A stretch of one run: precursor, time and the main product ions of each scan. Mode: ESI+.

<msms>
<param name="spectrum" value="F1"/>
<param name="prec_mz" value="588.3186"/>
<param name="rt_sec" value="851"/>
<mz>571.3295 579.8325 477.2821 421.2841 420.2701 553.3474 476.2697 134.9799 570.3232 419.3261</mz>
<y>1.00 0.54 0.51 0.45 0.27 0.21 0.19 0.11 0.07 0.07</y>
</msms>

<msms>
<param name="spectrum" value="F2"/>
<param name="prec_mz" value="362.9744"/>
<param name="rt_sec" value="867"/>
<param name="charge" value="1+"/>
<mz>116.0532 362.9743 231.9710 118.0489 117.0566 233.9670 232.9740 306.1818 241.9667</mz>
<y>1.00 0.52 0.26 0.22 0.19 0.13 0.10 0.05 0.04</y>
</msms>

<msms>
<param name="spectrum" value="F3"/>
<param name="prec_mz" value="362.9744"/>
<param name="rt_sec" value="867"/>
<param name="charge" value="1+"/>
<mz>116.0120 306.1822 117.0197 329.0328 286.0919 88.0170 117.9856 307.1300 288.9559 330.1465</mz>
<y>1.00 0.21 0.15 0.12 0.10 0.09 0.08 0.07 0.06 0.06</y>
</msms>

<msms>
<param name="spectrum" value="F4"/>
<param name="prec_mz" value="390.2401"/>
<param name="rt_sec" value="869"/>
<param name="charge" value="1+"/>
<mz>306.2213 307.1797 362.2863</mz>
<y>1.00 0.19 0.05</y>
</msms>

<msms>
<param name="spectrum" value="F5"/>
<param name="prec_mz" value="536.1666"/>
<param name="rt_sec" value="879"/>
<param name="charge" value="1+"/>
<mz>299.0620 149.0450 281.0514 344.9766 167.0556 415.0368 359.0287 221.0843 225.0430 223.0637</mz>
<y>1.00 0.61 0.58 0.34 0.19 0.13 0.13 0.10 0.09 0.07</y>
</msms>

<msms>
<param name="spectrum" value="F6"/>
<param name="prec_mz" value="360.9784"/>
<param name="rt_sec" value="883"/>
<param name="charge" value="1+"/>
<mz>116.0530 360.9777 231.9707 229.9728 117.0564 118.0487 241.9664</mz>
<y>1.00 0.69 0.31 0.09 0.09 0.06 0.05</y>
</msms>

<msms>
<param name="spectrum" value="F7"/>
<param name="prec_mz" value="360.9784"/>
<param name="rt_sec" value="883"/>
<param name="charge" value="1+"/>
<mz>116.0463 117.0439 327.0869 285.1633 343.3188 284.1391 328.0780 88.0418 213.9791 286.8324</mz>
<y>1.00 0.23 0.13 0.12 0.11 0.11 0.09 0.08 0.08 0.04</y>
</msms>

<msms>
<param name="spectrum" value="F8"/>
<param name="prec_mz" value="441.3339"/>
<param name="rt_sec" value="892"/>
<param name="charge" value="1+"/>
<mz>423.3473 424.3643 381.3185 283.2844 383.3374 400.3689 409.3433 309.2767 339.2878 397.2947</mz>
<y>1.00 0.51 0.30 0.23 0.17 0.15 0.15 0.14 0.14 0.13</y>
</msms>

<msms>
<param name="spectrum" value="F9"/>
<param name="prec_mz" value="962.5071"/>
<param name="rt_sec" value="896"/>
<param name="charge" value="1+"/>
<mz>777.4955 493.3806 945.6338 776.8481 944.6439 209.2142</mz>
<y>1.00 0.85 0.32 0.09 0.07 0.04</y>
</msms>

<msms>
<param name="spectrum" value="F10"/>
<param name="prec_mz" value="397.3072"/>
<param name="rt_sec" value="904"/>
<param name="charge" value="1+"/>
<mz>379.2654 337.2428 380.2595 365.3286 361.3583 341.2172 309.2288 163.0395 323.1104 339.2732</mz>
<y>1.00 0.32 0.13 0.09 0.09 0.09 0.08 0.08 0.07 0.06</y>
</msms>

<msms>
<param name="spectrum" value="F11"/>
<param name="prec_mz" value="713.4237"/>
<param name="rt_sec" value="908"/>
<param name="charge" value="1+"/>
<mz>499.3541 298.1791 216.0520 581.4177 500.2429 416.3280 695.3700 696.2507 299.1328 538.4899</mz>
<y>1.00 0.88 0.53 0.35 0.11 0.11 0.08 0.06 0.06 0.04</y>
</msms>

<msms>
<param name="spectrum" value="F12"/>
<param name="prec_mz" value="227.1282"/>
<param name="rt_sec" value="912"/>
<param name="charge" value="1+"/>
<mz>165.0860 209.1264 133.0435 191.1838 139.0353 169.0428 121.0832 183.0716 181.1001 89.0601</mz>
<y>1.00 0.46 0.33 0.11 0.08 0.08 0.07 0.06 0.06 0.06</y>
</msms>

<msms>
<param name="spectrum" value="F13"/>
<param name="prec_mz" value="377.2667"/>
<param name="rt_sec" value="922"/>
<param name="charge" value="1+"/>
<mz>345.2668 359.2798</mz>
<y>1.00 0.15</y>
</msms>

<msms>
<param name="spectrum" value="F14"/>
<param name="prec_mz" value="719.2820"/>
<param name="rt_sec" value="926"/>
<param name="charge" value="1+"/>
<mz>701.5367 702.2842 659.5077 700.7888 710.3765 687.5366 617.1492 686.3544 661.5859 682.9191</mz>
<y>1.00 0.75 0.64 0.55 0.47 0.46 0.30 0.28 0.24 0.23</y>
</msms>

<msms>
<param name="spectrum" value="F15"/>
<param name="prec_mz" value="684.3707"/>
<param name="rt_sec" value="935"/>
<mz>115.0755 359.0287 101.0599 429.0890 355.0699 201.1120 187.0964 341.0177 301.1647 241.1435</mz>
<y>1.00 0.87 0.85 0.81 0.76 0.53 0.45 0.45 0.44 0.33</y>
</msms>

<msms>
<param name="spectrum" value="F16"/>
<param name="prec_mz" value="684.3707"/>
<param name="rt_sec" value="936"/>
<mz>429.1050 645.9886 552.7936 545.8607 355.0724 301.1594 667.4180 341.0291 553.4155 666.4022</mz>
<y>1.00 0.64 0.62 0.56 0.20 0.14 0.12 0.12 0.11 0.06</y>
</msms>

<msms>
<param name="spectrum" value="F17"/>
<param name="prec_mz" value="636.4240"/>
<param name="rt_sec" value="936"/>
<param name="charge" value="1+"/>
<mz>103.0391 104.0423 278.2194 277.2163 233.1900 105.0432 234.1932 121.0648 279.2226 147.0651</mz>
<y>1.00 0.22 0.15 0.13 0.10 0.10 0.10 0.09 0.09 0.09</y>
</msms>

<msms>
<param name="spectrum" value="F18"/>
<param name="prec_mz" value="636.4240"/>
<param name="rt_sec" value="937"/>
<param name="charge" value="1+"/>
<mz>619.4874 507.3279 278.1994 279.1683 506.3355 235.1014 277.2668 323.2603 618.4082 322.2548</mz>
<y>1.00 0.24 0.12 0.12 0.11 0.10 0.10 0.09 0.08 0.07</y>
</msms>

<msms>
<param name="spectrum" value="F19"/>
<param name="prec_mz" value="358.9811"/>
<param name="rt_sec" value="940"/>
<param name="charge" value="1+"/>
<mz>341.2843 303.1458 340.3816 302.3130 320.3381 285.2685 301.2515 271.1968 321.3777 313.2103</mz>
<y>1.00 0.29 0.25 0.25 0.18 0.16 0.15 0.15 0.14 0.14</y>
</msms>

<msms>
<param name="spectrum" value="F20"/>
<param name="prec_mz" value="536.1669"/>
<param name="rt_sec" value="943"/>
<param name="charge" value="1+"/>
<mz>299.0621 281.0515 149.0450 415.0369 344.9767 359.0290 167.0556 221.0843 223.0636 341.0182</mz>
<y>1.00 0.54 0.46 0.43 0.20 0.15 0.14 0.10 0.09 0.08</y>
</msms>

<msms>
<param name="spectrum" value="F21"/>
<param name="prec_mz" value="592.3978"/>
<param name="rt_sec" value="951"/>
<mz>103.0391 592.3974 104.0424 278.2196 277.2165 165.0908 279.2224 105.0432 147.0651 166.0944</mz>
<y>1.00 0.26 0.24 0.15 0.15 0.13 0.13 0.10 0.08 0.08</y>
</msms>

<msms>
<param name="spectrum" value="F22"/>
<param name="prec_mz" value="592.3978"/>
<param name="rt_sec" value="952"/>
<mz>575.4858 463.2944 462.3141 574.4363 279.2086 235.1139 323.3039 277.2578 278.2614 236.1139</mz>
<y>1.00 0.49 0.22 0.14 0.12 0.10 0.09 0.09 0.09 0.07</y>
</msms>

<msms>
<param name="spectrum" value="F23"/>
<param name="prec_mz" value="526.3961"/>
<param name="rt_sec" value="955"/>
<mz>385.2992 509.4188 508.4821 227.1740</mz>
<y>1.00 0.63 0.15 0.08</y>
</msms>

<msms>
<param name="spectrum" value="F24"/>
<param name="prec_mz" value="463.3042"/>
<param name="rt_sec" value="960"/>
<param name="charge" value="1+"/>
<mz>405.2527 446.1938 445.4139 370.7797 403.3149 454.9249 362.2774 431.2870 427.2907 428.3224</mz>
<y>1.00 0.98 0.65 0.51 0.10 0.09 0.08 0.08 0.07 0.06</y>
</msms>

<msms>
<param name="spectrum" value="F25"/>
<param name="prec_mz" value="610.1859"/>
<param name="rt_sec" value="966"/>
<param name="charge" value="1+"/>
<mz>355.0701 285.0097 221.0843 299.0619 239.0949 149.0449 281.0513 400.9849 415.0366 418.9957</mz>
<y>1.00 0.29 0.24 0.22 0.17 0.16 0.12 0.10 0.09 0.08</y>
</msms>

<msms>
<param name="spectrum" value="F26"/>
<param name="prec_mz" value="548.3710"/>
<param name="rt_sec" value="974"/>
<mz>505.2329 103.0391 407.2556 164.0083 385.2739 104.0424 120.9662 548.3716 165.0912 278.2199</mz>
<y>1.00 0.97 0.50 0.43 0.34 0.23 0.22 0.22 0.15 0.14</y>
</msms>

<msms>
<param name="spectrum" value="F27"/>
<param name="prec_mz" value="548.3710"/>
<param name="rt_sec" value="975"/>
<mz>418.2333 531.3914 419.2216 505.3305 530.3948 417.2174 278.2292 235.0677 236.0677 279.1641</mz>
<y>1.00 0.95 0.84 0.63 0.56 0.35 0.18 0.18 0.15 0.14</y>
</msms>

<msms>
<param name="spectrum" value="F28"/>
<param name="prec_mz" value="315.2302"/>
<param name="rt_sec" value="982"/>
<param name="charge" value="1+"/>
<mz>297.3656 298.2932 245.2772 279.2812 259.2021 287.1942 283.0536 296.6920 273.2709 209.1724</mz>
<y>1.00 0.38 0.31 0.22 0.16 0.16 0.15 0.13 0.12 0.10</y>
</msms>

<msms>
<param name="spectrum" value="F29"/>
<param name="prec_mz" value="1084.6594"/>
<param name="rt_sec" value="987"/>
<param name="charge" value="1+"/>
<mz>1067.7898 963.7041 477.3138 329.2222 1066.7795</mz>
<y>1.00 0.23 0.13 0.09 0.07</y>
</msms>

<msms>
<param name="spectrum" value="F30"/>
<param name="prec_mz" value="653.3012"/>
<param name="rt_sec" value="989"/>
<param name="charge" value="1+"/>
<mz>653.3001 597.2375 541.1750 579.2271 165.0910 523.1652 525.1805 551.2305 569.2393 596.2267</mz>
<y>1.00 0.58 0.30 0.14 0.10 0.07 0.04 0.03 0.03 0.03</y>
</msms>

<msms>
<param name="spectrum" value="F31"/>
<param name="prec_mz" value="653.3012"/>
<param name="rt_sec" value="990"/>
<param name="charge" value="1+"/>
<mz>597.3617 635.4281 579.2823 541.2635 595.5241 581.3257 636.4302 598.3067</mz>
<y>1.00 0.48 0.17 0.16 0.14 0.08 0.06 0.05</y>
</msms>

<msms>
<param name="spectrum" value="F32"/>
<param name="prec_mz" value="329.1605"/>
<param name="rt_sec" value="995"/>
<mz>187.1116 269.1899 268.2634 98.9844 227.1430</mz>
<y>1.00 0.23 0.17 0.12 0.06</y>
</msms>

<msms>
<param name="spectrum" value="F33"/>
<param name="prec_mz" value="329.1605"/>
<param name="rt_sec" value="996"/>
<mz>187.0987 269.1892 273.0652 311.2542 253.0536 251.0971 227.2882 217.0656 213.1434 255.1621</mz>
<y>1.00 0.78 0.39 0.21 0.16 0.07 0.07 0.06 0.06 0.05</y>
</msms>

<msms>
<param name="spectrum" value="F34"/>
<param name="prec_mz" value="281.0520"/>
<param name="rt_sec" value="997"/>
<mz>263.2252 245.1608 235.1719 264.2440 207.1376</mz>
<y>1.00 0.19 0.13 0.08 0.04</y>
</msms>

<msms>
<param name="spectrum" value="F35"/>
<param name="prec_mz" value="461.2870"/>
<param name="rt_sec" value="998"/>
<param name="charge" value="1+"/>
<mz>443.2251 348.2708 444.2680 405.2601 401.2600 446.4558 321.3108 349.3322 403.3005 387.2350</mz>
<y>1.00 0.35 0.28 0.27 0.15 0.13 0.12 0.12 0.11 0.11</y>
</msms>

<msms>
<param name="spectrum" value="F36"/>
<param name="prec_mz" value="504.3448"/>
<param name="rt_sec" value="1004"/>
<mz>103.0391 104.0424 105.0432 375.1921 165.0910 504.3406 279.2223 121.0648 209.1171 374.1888</mz>
<y>1.00 0.27 0.15 0.13 0.12 0.12 0.11 0.10 0.09 0.08</y>
</msms>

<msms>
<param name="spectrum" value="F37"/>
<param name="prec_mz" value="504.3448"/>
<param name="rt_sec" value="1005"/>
<mz>375.2348 487.4060 374.2628 486.5053 373.2283 363.3589 209.1935 361.4166 210.1035 235.1891</mz>
<y>1.00 0.95 0.70 0.22 0.21 0.18 0.06 0.05 0.05 0.05</y>
</msms>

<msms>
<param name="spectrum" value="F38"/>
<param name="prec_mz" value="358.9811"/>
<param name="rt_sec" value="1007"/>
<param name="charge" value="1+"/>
<mz>341.2936 245.2018 299.0993 301.2405 340.2440 303.2848 165.1455 327.2431 331.3520 323.2903</mz>
<y>1.00 0.39 0.30 0.22 0.21 0.20 0.19 0.17 0.17 0.16</y>
</msms>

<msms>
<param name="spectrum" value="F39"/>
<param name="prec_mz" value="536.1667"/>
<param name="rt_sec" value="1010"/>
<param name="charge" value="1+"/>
<mz>299.0619 281.0513 149.0449 415.0367 344.9765 359.0287 167.0555 221.0843 223.0636 341.0178</mz>
<y>1.00 0.57 0.49 0.44 0.21 0.16 0.15 0.11 0.09 0.08</y>
</msms>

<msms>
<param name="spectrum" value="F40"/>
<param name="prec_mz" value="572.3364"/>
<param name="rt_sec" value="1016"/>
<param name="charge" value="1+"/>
<mz>184.0432 555.4633 554.4277 563.5773 184.8961</mz>
<y>1.00 0.14 0.14 0.05 0.05</y>
</msms>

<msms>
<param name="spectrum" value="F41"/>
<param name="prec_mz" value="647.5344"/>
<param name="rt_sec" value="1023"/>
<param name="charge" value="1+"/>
<mz>535.4869 508.4773 600.6235 629.5917 526.5683 547.3027 438.4740 630.5911</mz>
<y>1.00 0.57 0.30 0.15 0.09 0.06 0.05 0.05</y>
</msms>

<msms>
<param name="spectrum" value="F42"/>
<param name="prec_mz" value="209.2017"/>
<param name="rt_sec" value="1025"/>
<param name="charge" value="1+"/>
<mz>191.1322 167.0521 149.0882 121.0522 153.0758 163.0761 139.1140 135.1268 151.1293 181.1358</mz>
<y>1.00 0.18 0.18 0.14 0.14 0.11 0.09 0.07 0.07 0.06</y>
</msms>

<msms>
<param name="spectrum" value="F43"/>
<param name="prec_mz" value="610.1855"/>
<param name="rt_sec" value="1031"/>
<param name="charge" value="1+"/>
<mz>355.0701 285.0098 221.0843 299.0619 239.0948 149.0450 281.0513 400.9850 415.0367 418.9955</mz>
<y>1.00 0.28 0.25 0.21 0.16 0.16 0.12 0.10 0.10 0.07</y>
</msms>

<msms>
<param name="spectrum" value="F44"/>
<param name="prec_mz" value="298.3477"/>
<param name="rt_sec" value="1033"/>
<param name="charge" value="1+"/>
<mz>270.2648 280.2414 281.2845 262.2254</mz>
<y>1.00 0.34 0.22 0.10</y>
</msms>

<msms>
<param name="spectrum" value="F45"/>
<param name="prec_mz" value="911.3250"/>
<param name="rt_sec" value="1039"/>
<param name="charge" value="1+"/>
<mz>893.6238 894.7252 790.6608 789.5813 892.6675 850.5316 479.3743</mz>
<y>1.00 0.55 0.14 0.10 0.09 0.06 0.06</y>
</msms>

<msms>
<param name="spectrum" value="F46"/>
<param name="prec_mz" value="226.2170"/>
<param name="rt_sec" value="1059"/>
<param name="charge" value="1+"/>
<mz>208.2602 167.2021 141.1334 166.0951 100.1195 150.1734 184.2089 136.1800 123.1564 114.1438</mz>
<y>1.00 0.87 0.41 0.38 0.36 0.20 0.12 0.10 0.09 0.08</y>
</msms>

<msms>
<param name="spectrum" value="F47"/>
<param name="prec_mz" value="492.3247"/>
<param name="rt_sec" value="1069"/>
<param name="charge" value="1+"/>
<mz>475.3880 392.8509 484.0352 474.4670 384.2710</mz>
<y>1.00 0.90 0.20 0.17 0.05</y>
</msms>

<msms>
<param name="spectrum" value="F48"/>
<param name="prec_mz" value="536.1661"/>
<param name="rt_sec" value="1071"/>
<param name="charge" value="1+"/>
<mz>299.0617 281.0511 149.0449 415.0365 344.9763 359.0285 167.0554 223.0634 221.0841 341.0178</mz>
<y>1.00 0.56 0.47 0.45 0.20 0.15 0.15 0.10 0.10 0.08</y>
</msms>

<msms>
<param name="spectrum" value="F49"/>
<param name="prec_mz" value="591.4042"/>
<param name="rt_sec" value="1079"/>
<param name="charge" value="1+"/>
<mz>533.3751 574.4868 573.3642 532.6277 531.4870 479.3987</mz>
<y>1.00 0.80 0.24 0.08 0.07 0.04</y>
</msms>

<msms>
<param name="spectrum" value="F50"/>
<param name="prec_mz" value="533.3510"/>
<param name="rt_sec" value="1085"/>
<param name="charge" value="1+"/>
<mz>515.4616 516.5140 475.5186 477.3203 525.1147 473.3495 459.3717 457.4713 497.5024 445.3277</mz>
<y>1.00 0.60 0.30 0.28 0.21 0.20 0.19 0.18 0.15 0.14</y>
</msms>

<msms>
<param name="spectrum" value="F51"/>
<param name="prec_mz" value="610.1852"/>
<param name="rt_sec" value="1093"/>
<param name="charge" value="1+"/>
<mz>355.0702 285.0099 221.0843 299.0620 149.0450 239.0950 281.0514 400.9852 415.0369 418.9957</mz>
<y>1.00 0.38 0.28 0.24 0.19 0.19 0.15 0.12 0.10 0.09</y>
</msms>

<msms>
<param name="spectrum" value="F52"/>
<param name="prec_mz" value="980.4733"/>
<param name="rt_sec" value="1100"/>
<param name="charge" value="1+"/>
<mz>187.0964 980.4629 101.0600 241.1435 115.0756 135.0805 111.0441 201.1121 227.0830 183.1018</mz>
<y>1.00 0.80 0.62 0.55 0.53 0.45 0.43 0.39 0.37 0.33</y>
</msms>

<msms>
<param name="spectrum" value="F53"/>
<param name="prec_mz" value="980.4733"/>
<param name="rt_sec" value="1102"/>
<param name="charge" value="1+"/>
<mz>493.2940 777.4781 795.4694 511.3550 227.0969 737.3546 942.3873 963.5707 849.3612</mz>
<y>1.00 0.75 0.61 0.28 0.13 0.09 0.09 0.07 0.04</y>
</msms>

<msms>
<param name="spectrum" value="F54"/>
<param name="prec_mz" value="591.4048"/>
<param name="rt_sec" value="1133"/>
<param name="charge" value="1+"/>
<mz>533.3456 574.5128 573.5835 531.4125</mz>
<y>1.00 0.34 0.12 0.06</y>
</msms>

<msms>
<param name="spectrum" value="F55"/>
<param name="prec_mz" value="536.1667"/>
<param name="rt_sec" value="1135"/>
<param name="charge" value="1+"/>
<mz>299.0619 281.0513 149.0450 415.0367 344.9765 359.0287 167.0555 223.0635 221.0843 341.0181</mz>
<y>1.00 0.58 0.50 0.44 0.22 0.17 0.16 0.11 0.10 0.08</y>
</msms>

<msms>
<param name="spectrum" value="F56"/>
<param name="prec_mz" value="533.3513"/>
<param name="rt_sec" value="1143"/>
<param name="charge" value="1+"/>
<mz>515.4978 524.9112 477.3448 516.4486 473.3766 421.4182 475.4206 392.2085 459.4371 445.4119</mz>
<y>1.00 0.55 0.51 0.47 0.31 0.27 0.26 0.25 0.19 0.17</y>
</msms>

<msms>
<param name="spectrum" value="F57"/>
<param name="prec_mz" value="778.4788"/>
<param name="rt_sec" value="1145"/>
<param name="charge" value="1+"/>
<mz>729.4990 271.1260 761.6559 156.9623 511.4712 760.5236 229.1250 270.3366 593.7203 569.5355</mz>
<y>1.00 0.88 0.68 0.57 0.28 0.23 0.21 0.16 0.16 0.15</y>
</msms>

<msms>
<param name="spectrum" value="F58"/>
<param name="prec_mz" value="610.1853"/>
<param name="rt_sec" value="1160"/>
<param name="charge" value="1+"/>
<mz>355.0701 285.0098 221.0843 299.0618 149.0449 239.0948 281.0513 400.9850 415.0368 418.9957</mz>
<y>1.00 0.30 0.24 0.23 0.18 0.17 0.12 0.10 0.10 0.08</y>
</msms>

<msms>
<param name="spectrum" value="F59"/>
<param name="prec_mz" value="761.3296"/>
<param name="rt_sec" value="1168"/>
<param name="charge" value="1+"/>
<mz>752.6880 743.7921 184.0734 506.1767 283.1942 742.6797 505.1643 281.0605 282.1378 430.1247</mz>
<y>1.00 0.48 0.40 0.24 0.19 0.16 0.15 0.12 0.12 0.12</y>
</msms>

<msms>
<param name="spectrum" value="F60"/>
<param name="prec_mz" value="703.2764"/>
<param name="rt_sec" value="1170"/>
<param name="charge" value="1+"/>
<mz>617.2589 383.1325 235.0512 469.2300 685.5106 686.5274 503.3512 531.1755 199.0263 433.1907</mz>
<y>1.00 0.22 0.22 0.19 0.11 0.09 0.08 0.08 0.06 0.04</y>
</msms>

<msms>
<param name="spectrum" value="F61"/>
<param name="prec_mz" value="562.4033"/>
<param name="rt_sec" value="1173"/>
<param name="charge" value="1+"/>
<mz>544.5425 545.3843 527.3761 503.3897 554.1502 543.7739 475.3820 450.2367 504.3970 550.9097</mz>
<y>1.00 0.72 0.28 0.22 0.19 0.18 0.18 0.18 0.16 0.15</y>
</msms>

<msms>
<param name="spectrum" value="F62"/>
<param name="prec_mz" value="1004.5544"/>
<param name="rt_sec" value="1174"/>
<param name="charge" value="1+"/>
<mz>987.8203 777.5603 987.0223 944.5292 269.2067 819.7036 874.1937 493.3906 933.8492 946.5531</mz>
<y>1.00 0.59 0.40 0.30 0.22 0.21 0.19 0.17 0.16 0.15</y>
</msms>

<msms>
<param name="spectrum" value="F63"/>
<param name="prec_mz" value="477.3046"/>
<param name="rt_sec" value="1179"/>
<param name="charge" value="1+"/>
<mz>421.2894 420.3328 419.3301 365.2216 459.4142 364.2315 460.3393</mz>
<y>1.00 0.32 0.11 0.11 0.11 0.06 0.05</y>
</msms>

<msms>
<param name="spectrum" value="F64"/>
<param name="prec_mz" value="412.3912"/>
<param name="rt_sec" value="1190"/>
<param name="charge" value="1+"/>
<mz>394.3488 395.3401 283.1921 352.2386 367.3566 272.2029 353.2742 393.4474 290.1405 377.3383</mz>
<y>1.00 0.91 0.21 0.19 0.19 0.18 0.18 0.14 0.12 0.12</y>
</msms>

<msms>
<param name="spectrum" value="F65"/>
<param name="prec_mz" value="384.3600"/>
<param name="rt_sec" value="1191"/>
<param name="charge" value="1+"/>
<mz>366.3582 367.3444 348.3286 227.1988 273.1251 255.2198 324.1849 339.3740 326.3231 338.3751</mz>
<y>1.00 0.83 0.56 0.28 0.25 0.17 0.15 0.14 0.14 0.09</y>
</msms>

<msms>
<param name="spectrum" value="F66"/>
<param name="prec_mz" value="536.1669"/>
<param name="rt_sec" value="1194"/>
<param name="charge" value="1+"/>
<mz>299.0620 281.0514 149.0450 415.0368 344.9767 359.0288 167.0556 221.0845 223.0636 341.0179</mz>
<y>1.00 0.58 0.51 0.44 0.21 0.17 0.15 0.10 0.10 0.08</y>
</msms>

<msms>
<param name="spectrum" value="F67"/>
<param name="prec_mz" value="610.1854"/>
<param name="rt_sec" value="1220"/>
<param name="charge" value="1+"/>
<mz>355.0701 285.0098 221.0843 299.0619 239.0949 149.0449 281.0513 415.0367 400.9849 418.9958</mz>
<y>1.00 0.29 0.24 0.22 0.17 0.15 0.12 0.10 0.10 0.08</y>
</msms>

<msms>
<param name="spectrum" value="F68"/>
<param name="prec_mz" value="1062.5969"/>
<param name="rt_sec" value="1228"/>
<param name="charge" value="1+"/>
<mz>1045.4144 1027.9814 977.5466 958.7478 825.5978 1013.8434 1043.7914 1026.9597 659.2778 1040.7924</mz>
<y>1.00 0.06 0.05 0.05 0.05 0.05 0.04 0.04 0.04 0.04</y>
</msms>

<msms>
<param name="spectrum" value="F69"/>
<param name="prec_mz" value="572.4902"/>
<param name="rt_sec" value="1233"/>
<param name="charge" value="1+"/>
<mz>557.5535 460.4445 555.4773 554.3818 558.5566 513.3644 500.5817 461.4121 563.6735 514.4115</mz>
<y>1.00 0.82 0.51 0.41 0.40 0.20 0.16 0.16 0.11 0.09</y>
</msms>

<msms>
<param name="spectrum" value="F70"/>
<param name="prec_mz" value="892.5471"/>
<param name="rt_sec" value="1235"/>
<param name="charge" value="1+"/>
<mz>270.9901 679.4825 875.6958 874.6024 843.6631 544.4908 385.2336 818.1929 343.3196 861.2061</mz>
<y>1.00 0.70 0.35 0.29 0.27 0.17 0.17 0.13 0.11 0.11</y>
</msms>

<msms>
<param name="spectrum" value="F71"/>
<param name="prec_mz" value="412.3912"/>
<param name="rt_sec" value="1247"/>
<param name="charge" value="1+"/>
<mz>395.3296 394.3746 352.3206 269.1984 377.3571 366.3968 370.3219 367.3433 183.2097 353.3757</mz>
<y>1.00 0.70 0.41 0.15 0.11 0.11 0.09 0.09 0.07 0.06</y>
</msms>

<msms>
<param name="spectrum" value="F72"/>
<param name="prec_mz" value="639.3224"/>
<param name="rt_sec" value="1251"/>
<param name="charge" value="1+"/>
<mz>611.3674 583.3182 369.1962 621.3978</mz>
<y>1.00 0.16 0.09 0.05</y>
</msms>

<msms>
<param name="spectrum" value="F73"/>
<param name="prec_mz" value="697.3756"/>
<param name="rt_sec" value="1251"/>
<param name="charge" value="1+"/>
<mz>639.3207 255.2320 611.3264 256.2350 369.1829 103.0390 583.2595 184.0735 433.1525 269.2468</mz>
<y>1.00 0.79 0.60 0.38 0.38 0.29 0.13 0.12 0.11 0.09</y>
</msms>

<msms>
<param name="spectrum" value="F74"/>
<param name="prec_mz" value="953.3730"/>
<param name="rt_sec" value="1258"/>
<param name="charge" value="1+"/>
<mz>917.3424 918.4977 307.2429 832.8053 881.2603 899.4083 890.4949 759.9325 934.8561 698.5958</mz>
<y>1.00 0.84 0.70 0.55 0.51 0.47 0.45 0.44 0.42 0.40</y>
</msms>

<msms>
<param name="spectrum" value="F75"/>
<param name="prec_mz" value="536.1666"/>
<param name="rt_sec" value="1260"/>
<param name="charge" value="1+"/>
<mz>299.0620 281.0513 149.0450 415.0367 344.9765 359.0286 167.0555 221.0843 223.0635 341.0179</mz>
<y>1.00 0.55 0.49 0.48 0.22 0.16 0.16 0.10 0.09 0.07</y>
</msms>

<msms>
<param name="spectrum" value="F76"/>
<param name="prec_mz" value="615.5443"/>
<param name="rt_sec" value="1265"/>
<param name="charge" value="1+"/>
<mz>503.4831 476.4534 502.4638 504.5837 460.4420 598.5358 475.5102 597.5034</mz>
<y>1.00 0.31 0.28 0.09 0.07 0.06 0.05 0.04</y>
</msms>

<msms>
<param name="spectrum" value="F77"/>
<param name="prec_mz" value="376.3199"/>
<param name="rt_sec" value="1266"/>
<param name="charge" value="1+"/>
<mz>376.3189 293.1869 302.1879 207.9854 358.2461</mz>
<y>1.00 0.01 0.01 0.01 0.01</y>
</msms>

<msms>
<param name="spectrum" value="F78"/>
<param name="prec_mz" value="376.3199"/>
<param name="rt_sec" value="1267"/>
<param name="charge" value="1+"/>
<mz>359.2374 358.3292 341.1868 316.2690 293.2427 302.2395 330.2023 348.3404 342.2901 208.0175</mz>
<y>1.00 0.90 0.22 0.20 0.15 0.13 0.09 0.09 0.09 0.08</y>
</msms>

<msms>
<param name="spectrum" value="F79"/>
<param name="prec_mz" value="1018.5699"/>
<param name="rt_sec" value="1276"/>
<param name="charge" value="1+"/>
<mz>933.6672 777.4456 1001.7054 1000.9111 833.5179 625.1876 861.9200 549.5262 891.7594 974.6240</mz>
<y>1.00 0.62 0.28 0.20 0.19 0.13 0.12 0.12 0.11 0.11</y>
</msms>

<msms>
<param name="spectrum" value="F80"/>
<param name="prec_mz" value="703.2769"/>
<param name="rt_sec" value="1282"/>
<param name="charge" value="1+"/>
<mz>617.3042 383.1654 469.2781 235.0873 531.2049 685.6041 199.0526 618.3547 433.2458</mz>
<y>1.00 0.18 0.15 0.12 0.08 0.08 0.08 0.06 0.05</y>
</msms>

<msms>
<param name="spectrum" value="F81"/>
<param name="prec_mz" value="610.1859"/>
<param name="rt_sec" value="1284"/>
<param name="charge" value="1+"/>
<mz>355.0702 285.0099 221.0843 299.0619 239.0949 149.0450 281.0513 400.9850 415.0367 418.9957</mz>
<y>1.00 0.29 0.25 0.22 0.16 0.16 0.12 0.10 0.10 0.07</y>
</msms>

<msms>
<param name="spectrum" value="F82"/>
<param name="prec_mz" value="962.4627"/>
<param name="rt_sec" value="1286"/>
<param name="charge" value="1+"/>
<mz>135.0805 227.0833 191.1066 325.1801 173.0960 511.2243 107.0492 359.1412 419.2216 475.2480</mz>
<y>1.00 0.87 0.34 0.27 0.21 0.14 0.09 0.08 0.08 0.06</y>
</msms>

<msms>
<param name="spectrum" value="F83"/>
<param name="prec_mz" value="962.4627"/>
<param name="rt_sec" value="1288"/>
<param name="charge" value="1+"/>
<mz>945.5526 795.4834 759.5703 927.5779 227.0791 741.5531 475.3589 511.3707 569.3579 641.3765</mz>
<y>1.00 0.83 0.45 0.36 0.26 0.22 0.21 0.16 0.14 0.12</y>
</msms>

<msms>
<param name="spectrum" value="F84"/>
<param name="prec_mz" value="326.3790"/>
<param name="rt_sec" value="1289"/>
<mz>326.3782 298.3108</mz>
<y>1.00 0.22</y>
</msms>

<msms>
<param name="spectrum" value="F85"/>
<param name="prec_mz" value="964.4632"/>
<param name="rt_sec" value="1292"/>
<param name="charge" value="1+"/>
<mz>135.0805 229.0802 191.1067 227.0833 325.1800 173.0961 136.0840 228.0864 513.2235 107.0493</mz>
<y>1.00 0.47 0.27 0.21 0.21 0.16 0.12 0.11 0.10 0.10</y>
</msms>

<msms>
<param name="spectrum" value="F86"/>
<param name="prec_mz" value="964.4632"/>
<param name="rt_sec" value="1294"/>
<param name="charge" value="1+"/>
<mz>947.5410 797.4563 929.5833 759.4198 569.3387 229.0342 475.2839 741.5397 513.2544 761.4839</mz>
<y>1.00 0.78 0.35 0.26 0.19 0.15 0.14 0.14 0.13 0.12</y>
</msms>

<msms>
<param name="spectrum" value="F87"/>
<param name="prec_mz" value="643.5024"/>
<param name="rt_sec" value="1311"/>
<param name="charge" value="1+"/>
<mz>531.4506 557.5317 445.3923 643.5120 501.5136 378.3178 634.8253 625.5490 475.3726</mz>
<y>1.00 0.16 0.14 0.06 0.04 0.04 0.04 0.04 0.04</y>
</msms>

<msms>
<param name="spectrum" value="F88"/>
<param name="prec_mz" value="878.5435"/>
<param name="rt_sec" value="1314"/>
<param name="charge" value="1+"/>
<mz>861.7645 791.6205 860.7938 761.4479 818.7854 813.1238 649.8292 676.4967 815.8939 823.6067</mz>
<y>1.00 0.50 0.39 0.35 0.33 0.23 0.21 0.21 0.19 0.19</y>
</msms>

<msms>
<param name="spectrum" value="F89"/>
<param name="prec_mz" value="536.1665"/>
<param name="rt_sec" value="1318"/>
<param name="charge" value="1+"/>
<mz>299.0619 281.0512 149.0449 415.0367 344.9764 359.0287 167.0555 221.0842 223.0637 341.0179</mz>
<y>1.00 0.58 0.50 0.44 0.22 0.16 0.15 0.11 0.10 0.08</y>
</msms>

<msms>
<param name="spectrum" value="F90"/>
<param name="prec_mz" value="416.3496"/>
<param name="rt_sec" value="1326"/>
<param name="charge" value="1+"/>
<mz>399.3118 398.4013 353.3834 361.2865 381.2657 370.4361 209.2477 210.2480 356.2794 360.4253</mz>
<y>1.00 0.85 0.56 0.41 0.29 0.19 0.18 0.17 0.16 0.12</y>
</msms>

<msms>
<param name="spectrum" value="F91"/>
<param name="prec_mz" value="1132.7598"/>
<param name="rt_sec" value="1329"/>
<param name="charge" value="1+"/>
<mz>309.2786 171.1379 227.2001 199.1689 133.0861 99.0444 106.8979</mz>
<y>1.00 0.20 0.20 0.12 0.05 0.05 0.04</y>
</msms>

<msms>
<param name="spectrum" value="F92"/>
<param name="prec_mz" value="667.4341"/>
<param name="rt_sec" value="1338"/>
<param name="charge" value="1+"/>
<mz>609.4860 649.6622 607.4473 658.3116 650.5781 593.3030 635.2178 621.4469 591.5066 632.5781</mz>
<y>1.00 0.57 0.43 0.37 0.27 0.23 0.18 0.18 0.17 0.16</y>
</msms>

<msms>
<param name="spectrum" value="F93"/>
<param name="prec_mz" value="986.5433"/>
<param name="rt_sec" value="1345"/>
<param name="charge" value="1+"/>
<mz>969.5908 951.6066 819.4916 759.5084 741.5009 927.6656 665.3888 685.4462 535.2905 327.2453</mz>
<y>1.00 0.17 0.13 0.12 0.10 0.08 0.06 0.06 0.06 0.05</y>
</msms>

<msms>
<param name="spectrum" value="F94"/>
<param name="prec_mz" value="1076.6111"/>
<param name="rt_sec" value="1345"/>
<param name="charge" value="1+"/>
<mz>283.2635 103.0390 991.4939 199.1690 183.1001 936.6650 255.1581 952.1647 99.0435 687.9783</mz>
<y>1.00 0.45 0.34 0.11 0.09 0.07 0.06 0.06 0.06 0.06</y>
</msms>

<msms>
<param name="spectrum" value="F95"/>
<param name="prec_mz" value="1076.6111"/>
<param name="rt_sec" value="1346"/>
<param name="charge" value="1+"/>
<mz>991.7139 283.2006 1059.7812 283.8345 799.6415 915.7217 1058.7260 996.5546 415.4460 309.3216</mz>
<y>1.00 0.51 0.40 0.15 0.13 0.13 0.13 0.12 0.10 0.09</y>
</msms>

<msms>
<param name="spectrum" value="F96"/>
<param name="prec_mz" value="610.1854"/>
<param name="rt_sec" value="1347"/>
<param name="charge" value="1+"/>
<mz>285.0098 355.0702 221.0843 299.0620 149.0450 239.0950 281.0514 400.9850 344.9765 418.9958</mz>
<y>1.00 0.72 0.47 0.47 0.46 0.30 0.27 0.22 0.16 0.15</y>
</msms>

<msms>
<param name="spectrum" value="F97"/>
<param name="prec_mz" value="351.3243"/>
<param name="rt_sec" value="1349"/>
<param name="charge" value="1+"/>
<mz>239.1886 333.3140 334.3370 127.0091 319.3961</mz>
<y>1.00 0.45 0.09 0.08 0.05</y>
</msms>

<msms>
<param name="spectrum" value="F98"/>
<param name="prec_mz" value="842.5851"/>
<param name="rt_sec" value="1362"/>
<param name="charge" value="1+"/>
<mz>825.6835 283.2676 825.0173</mz>
<y>1.00 0.31 0.11</y>
</msms>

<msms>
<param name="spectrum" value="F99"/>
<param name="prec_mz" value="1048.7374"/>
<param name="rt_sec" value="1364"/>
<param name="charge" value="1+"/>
<mz>1031.8329 309.3031 1030.9504 353.3460 441.4163</mz>
<y>1.00 0.54 0.09 0.06 0.06</y>
</msms>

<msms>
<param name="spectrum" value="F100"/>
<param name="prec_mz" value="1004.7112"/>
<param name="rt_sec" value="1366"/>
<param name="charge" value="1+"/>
<mz>987.8453 309.3264 353.3643 441.3443 335.3380 986.7810</mz>
<y>1.00 0.48 0.06 0.05 0.05 0.05</y>
</msms>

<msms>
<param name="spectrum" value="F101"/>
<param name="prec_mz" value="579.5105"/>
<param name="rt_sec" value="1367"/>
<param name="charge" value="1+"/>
<mz>226.1832 336.3737 244.1924 208.1039 319.3828 561.5786 354.4105 180.1645 519.4505 301.3701</mz>
<y>1.00 0.85 0.76 0.20 0.18 0.18 0.11 0.06 0.06 0.05</y>
</msms>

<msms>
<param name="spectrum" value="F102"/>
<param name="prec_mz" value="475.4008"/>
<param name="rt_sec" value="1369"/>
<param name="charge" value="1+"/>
<mz>363.3293 321.3053 460.4520 403.4107 457.3561 419.2861</mz>
<y>1.00 0.26 0.22 0.09 0.07 0.05</y>
</msms>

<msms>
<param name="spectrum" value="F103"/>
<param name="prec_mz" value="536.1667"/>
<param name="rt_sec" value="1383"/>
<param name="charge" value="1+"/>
<mz>299.0619 281.0513 149.0450 415.0367 344.9764 167.0555 359.0286 223.0636 221.0843 341.0177</mz>
<y>1.00 0.57 0.48 0.42 0.20 0.16 0.15 0.10 0.10 0.08</y>
</msms>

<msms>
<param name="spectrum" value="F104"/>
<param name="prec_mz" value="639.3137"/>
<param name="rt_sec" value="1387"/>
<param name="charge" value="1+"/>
<mz>583.2493 527.1865 582.2460 639.3143 526.1840 394.0899 395.0923 393.0856</mz>
<y>1.00 0.30 0.21 0.17 0.14 0.08 0.07 0.04</y>
</msms>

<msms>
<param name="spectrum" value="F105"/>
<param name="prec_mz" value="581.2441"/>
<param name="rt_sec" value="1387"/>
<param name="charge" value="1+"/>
<mz>337.0251 393.0876 525.1820 469.1190 581.2446 147.1174 239.0477 526.1857 394.0912 338.0286</mz>
<y>1.00 0.86 0.78 0.43 0.43 0.27 0.21 0.16 0.10 0.09</y>
</msms>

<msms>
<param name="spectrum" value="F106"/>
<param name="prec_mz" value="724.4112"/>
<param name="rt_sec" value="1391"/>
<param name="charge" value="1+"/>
<mz>706.6211 707.6626 675.5254 705.7217 690.6099 666.6417 692.6322 689.5114 694.0906 637.4503</mz>
<y>1.00 0.33 0.26 0.22 0.21 0.15 0.13 0.13 0.12 0.10</y>
</msms>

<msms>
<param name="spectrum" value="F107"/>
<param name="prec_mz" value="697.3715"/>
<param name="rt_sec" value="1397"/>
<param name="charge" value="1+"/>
<mz>581.2422 637.3052 525.1819 659.2889 393.0867 582.2457</mz>
<y>1.00 0.23 0.20 0.11 0.07 0.06</y>
</msms>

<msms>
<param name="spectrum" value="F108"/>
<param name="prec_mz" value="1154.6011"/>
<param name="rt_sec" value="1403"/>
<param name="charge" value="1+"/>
<mz>1137.7301 1119.7595 1043.6731 1003.7188 703.4827 853.4996 987.5598 419.3092 1025.7297 893.6422</mz>
<y>1.00 0.34 0.20 0.18 0.15 0.12 0.10 0.10 0.07 0.06</y>
</msms>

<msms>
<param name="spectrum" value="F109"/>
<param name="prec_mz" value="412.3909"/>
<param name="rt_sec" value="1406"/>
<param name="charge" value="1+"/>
<mz>376.3605 239.0414 394.3744 141.0423 395.3726 227.0981 159.1478 354.4081 393.4053 377.3094</mz>
<y>1.00 0.33 0.28 0.22 0.19 0.17 0.14 0.13 0.08 0.08</y>
</msms>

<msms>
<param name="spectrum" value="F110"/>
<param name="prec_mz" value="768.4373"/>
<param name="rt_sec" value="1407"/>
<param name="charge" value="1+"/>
<mz>751.7119 750.6855 733.6488 627.6543 710.7500 724.8326 697.8436 659.4587 708.9010 681.7113</mz>
<y>1.00 0.65 0.51 0.50 0.33 0.20 0.20 0.18 0.17 0.16</y>
</msms>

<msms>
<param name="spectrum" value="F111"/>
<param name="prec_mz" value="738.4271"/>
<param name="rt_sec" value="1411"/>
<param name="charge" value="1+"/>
<mz>720.5234 721.6069 283.3040 693.6064 680.7010 637.3934 678.4521 689.6334 675.6245 289.2261</mz>
<y>1.00 0.84 0.45 0.41 0.36 0.29 0.26 0.17 0.17 0.17</y>
</msms>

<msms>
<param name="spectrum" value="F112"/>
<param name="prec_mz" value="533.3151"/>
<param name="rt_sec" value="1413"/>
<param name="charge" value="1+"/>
<mz>515.5181 420.4761 525.0840 516.6029 514.8104 295.3217 473.4352 419.4644 421.4738 475.4196</mz>
<y>1.00 0.56 0.43 0.36 0.30 0.23 0.23 0.22 0.21 0.18</y>
</msms>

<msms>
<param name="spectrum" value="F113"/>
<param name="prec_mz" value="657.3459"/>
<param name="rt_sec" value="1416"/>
<mz>460.4445 640.4000 545.5047 597.5990 639.5314 518.4567 599.3434 486.5252 348.3662 581.4537</mz>
<y>1.00 0.82 0.51 0.27 0.22 0.22 0.18 0.13 0.09 0.08</y>
</msms>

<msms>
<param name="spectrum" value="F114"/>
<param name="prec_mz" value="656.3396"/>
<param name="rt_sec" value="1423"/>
<mz>639.4274 638.5352 611.5198 598.5787 600.4271 580.6075 579.5380 621.5900 620.8454 622.5327</mz>
<y>1.00 0.35 0.21 0.09 0.09 0.09 0.05 0.05 0.04 0.04</y>
</msms>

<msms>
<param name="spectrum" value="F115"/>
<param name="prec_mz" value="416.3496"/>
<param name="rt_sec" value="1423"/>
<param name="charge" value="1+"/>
<mz>116.0529 297.2788 172.1152 345.9760 283.2631 346.9742 119.0847 173.1192 231.9699 128.1431</mz>
<y>1.00 0.75 0.67 0.19 0.19 0.10 0.08 0.08 0.07 0.06</y>
</msms>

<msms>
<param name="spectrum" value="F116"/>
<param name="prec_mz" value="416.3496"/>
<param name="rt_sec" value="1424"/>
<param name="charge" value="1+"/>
<mz>399.2694 398.2227 172.0802 297.3479 381.3813 385.4437 353.2861 360.3423 339.3008 358.4030</mz>
<y>1.00 0.69 0.49 0.45 0.23 0.18 0.16 0.15 0.13 0.12</y>
</msms>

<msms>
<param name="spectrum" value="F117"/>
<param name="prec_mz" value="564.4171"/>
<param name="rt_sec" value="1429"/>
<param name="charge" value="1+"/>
<mz>480.4373 508.4468 481.4165 546.5395 509.4217 547.4583</mz>
<y>1.00 0.45 0.10 0.07 0.05 0.04</y>
</msms>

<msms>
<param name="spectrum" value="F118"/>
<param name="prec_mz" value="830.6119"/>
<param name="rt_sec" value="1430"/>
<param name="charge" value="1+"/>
<mz>310.2821 309.2790 311.2851 133.0859 134.0893</mz>
<y>1.00 0.96 0.42 0.19 0.04</y>
</msms>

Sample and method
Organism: Homo sapiens
Acquired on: LTQ Orbitrap Velos
Preparation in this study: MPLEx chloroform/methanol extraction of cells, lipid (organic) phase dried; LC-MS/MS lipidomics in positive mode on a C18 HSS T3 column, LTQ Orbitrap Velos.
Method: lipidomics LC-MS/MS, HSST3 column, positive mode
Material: primary lung fibroblasts
Time: 0 h
Treatment: icMERS-CoV infection
Study: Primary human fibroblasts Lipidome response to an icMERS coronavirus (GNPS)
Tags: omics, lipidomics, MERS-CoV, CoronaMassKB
